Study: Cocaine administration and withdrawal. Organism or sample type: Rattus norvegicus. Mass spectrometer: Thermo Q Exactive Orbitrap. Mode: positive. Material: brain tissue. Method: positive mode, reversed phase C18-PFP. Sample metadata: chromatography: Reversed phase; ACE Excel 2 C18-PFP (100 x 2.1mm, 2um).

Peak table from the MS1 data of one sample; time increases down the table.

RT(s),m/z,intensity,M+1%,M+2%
242,392.2,2.8e4,-,-
243,952.4,9.4e4,-,-
243,569.0,8.7e4,-,-
243,560.4,6.9e4,-,-
243,391.1,4.8e4,-,-
243,206.9,4.4e4,-,-
243,579.8,4.3e4,-,-
243,959.6,3.6e4,-,-
243,971.1,3.4e4,-,-
243,580.6,2.9e4,26,-
243,577.3,1.2e5,-,-
243,951.7,1.0e5,-,-
243,958.0,8.6e4,40,-
243,578.1,8.1e4,-,-
243,964.9,4.6e4,68,-
243,334.2,2.5e4,-,-
244,513.1,3.3e4,-,-
244,870.1,3.2e4,-,-
244,966.3,3.1e4,66,-
244,916.7,4.4e4,-,-
244,764.3,3.0e4,-,-
244,849.4,2.6e4,-,-
244,590.8,6.1e4,-,-
244,602.0,3.9e4,-,-
244,407.4,3.8e4,-,-
244,216.2,3.6e4,-,-
244,592.4,2.9e4,-,-
245,600.1,1.1e5,14,-
245,582.4,4.8e4,-,-
245,815.7,3.1e4,-,-
245,852.0,2.9e4,-,-
246,363.0,3.8e4,-,-
246,241.1,3.0e4,-,-
246,301.3,3.8e4,-,-
247,420.4,1.1e5,-,-
247,129.2,8.5e4,-,-
247,161.1,7.1e4,-,-
247,300.2,6.5e4,-,-
247,422.0,5.3e4,-,-
247,604.4,4.6e4,45,-
